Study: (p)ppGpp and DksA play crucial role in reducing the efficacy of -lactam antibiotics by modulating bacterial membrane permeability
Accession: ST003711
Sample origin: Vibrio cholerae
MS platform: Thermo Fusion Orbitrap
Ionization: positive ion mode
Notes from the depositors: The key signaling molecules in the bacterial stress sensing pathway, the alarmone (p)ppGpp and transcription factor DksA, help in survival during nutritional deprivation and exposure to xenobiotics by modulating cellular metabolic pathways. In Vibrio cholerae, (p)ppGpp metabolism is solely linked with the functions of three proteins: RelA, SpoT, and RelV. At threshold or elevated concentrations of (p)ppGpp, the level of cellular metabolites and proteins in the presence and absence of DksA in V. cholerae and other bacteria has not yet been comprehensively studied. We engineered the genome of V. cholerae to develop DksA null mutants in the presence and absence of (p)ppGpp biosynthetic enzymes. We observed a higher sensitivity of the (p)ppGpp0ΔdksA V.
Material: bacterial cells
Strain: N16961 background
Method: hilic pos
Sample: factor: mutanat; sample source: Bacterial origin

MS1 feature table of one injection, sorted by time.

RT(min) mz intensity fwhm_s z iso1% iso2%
1.16 637.468 8.4e4 5 - - -
1.16 279.093 7.8e4 9 - - -
1.16 316.285 7.8e4 7 - - -
1.16 526.410 7.6e4 7 - - -
1.16 387.311 7.3e4 7 - - -
1.16 644.494 6.8e4 7 - - -
1.16 351.243 6.6e4 9 3 75 -
1.16 730.230 6.4e4 9 - - -
1.16 615.455 6.2e4 7 - - -
1.16 686.463 5.8e4 9 - - -
1.16 579.427 5.1e4 7 - - -
1.16 599.390 4.7e4 7 - - -
1.16 746.561 4.6e4 11 - - -
1.16 472.362 4.5e4 7 - - -
1.16 557.413 4.4e4 7 - - -
1.16 551.144 3.9e4 9 - - -
1.16 298.274 3.8e4 7 - - -
1.16 732.547 3.8e4 7 - - -
1.16 515.264 2.7e4 7 - - -
1.16 400.213 1.8e4 12 - - -
1.19 703.507 7.5e4 5 2 66 -
1.19 513.318 6.8e4 5 - - -
1.19 747.533 6.7e4 7 2 64 -
1.19 623.453 6.6e4 7 2 67 -
1.19 725.521 6.4e4 7 2 66 -
1.19 659.481 5.9e4 7 2 99 -
1.19 681.494 5.9e4 7 2 91 -
1.19 770.048 5.1e4 7 - - -
1.19 601.439 4.8e4 7 2 78 -
1.19 431.207 4.4e4 9 - - -
1.19 297.133 4.4e4 11 - - -
1.19 645.967 4.3e4 7 - - -
1.19 791.560 3.8e4 7 2 72 -
1.19 689.993 3.6e4 7 - - -
1.19 443.278 3.6e4 7 - - -
1.19 712.006 3.3e4 7 - - -
1.19 256.264 2.7e4 9 - - -
1.19 269.129 2.7e4 12 - - -
1.19 534.308 2.3e4 12 - - -
1.19 365.919 1.4e4 9 - - -
1.22 521.228 7.7e4 7 - - -
1.22 447.201 7.5e4 7 - - -
1.22 429.191 5.5e4 7 - - -
1.22 733.518 4.5e4 9 2 78 -
1.22 755.531 4.0e4 7 2 74 -
1.22 534.052 3.9e4 7 - - -
1.22 256.851 3.8e4 5 - - -
1.22 577.744 3.7e4 5 - - -
1.22 459.250 3.6e4 9 - - -
1.22 548.727 3.3e4 7 - - -
1.22 548.374 2.7e4 9 2 74 -
1.22 456.793 2.5e4 9 - - -
1.22 309.227 2.1e4 7 - - -
1.22 448.253 2.0e4 5 - - -
1.22 166.086 1.7e4 7 - - -
1.25 406.785 8.4e4 9 - - -
1.25 464.228 3.8e4 9 - - -
1.25 336.202 3.7e4 7 - - -
1.25 457.258 3.1e4 14 - - -
1.25 123.080 2.4e4 7 - - -
1.25 583.076 2.4e4 7 - - -
1.25 689.964 1.7e4 7 - - -
1.28 499.338 8.3e4 7 - - -
1.28 360.238 2.1e4 14 - - -
1.28 360.978 1.5e4 7 - - -
1.28 305.269 1.3e4 7 - - -
1.31 748.513 4.4e4 9 1 59 -
1.31 766.419 3.2e4 7 - - -
1.31 746.497 2.8e4 7 1 66 -
1.34 704.488 7.2e4 7 - - -
1.34 634.444 7.1e4 5 - - -
1.34 678.471 4.6e4 7 - - -
1.34 244.191 3.5e4 7 - - -
1.34 525.354 3.4e4 5 - - -
1.34 599.378 3.1e4 7 - - -
1.34 226.180 2.9e4 7 - - -
1.34 712.489 2.9e4 7 - - -
1.34 265.196 1.9e4 9 - - -
1.34 432.333 1.8e4 11 - - -
1.37 344.228 8.6e4 7 - - -
1.37 316.321 8.5e4 7 - - -
1.37 260.258 8.5e4 7 - - -
1.37 413.337 8.0e4 5 - - -
1.37 504.348 8.0e4 5 2 57 -
1.37 476.306 7.7e4 5 - - -
1.37 502.290 7.3e4 7 - - -
1.37 267.180 7.1e4 7 - - -
1.37 305.136 6.8e4 7 - - -
1.37 354.337 6.6e4 5 - - -
1.37 288.253 6.6e4 11 - - -
1.37 242.284 6.2e4 7 - - -
1.37 273.072 6.2e4 7 - - -
1.37 390.358 6.1e4 7 - - -
1.37 275.484 6.1e4 5 - - -
1.37 464.217 6.1e4 5 - - -
1.37 344.254 6.0e4 5 - - -
1.37 520.333 6.0e4 5 - - -
1.37 443.233 5.9e4 7 - - -
1.37 428.277 5.8e4 9 - - -
1.37 424.246 5.7e4 5 - - -
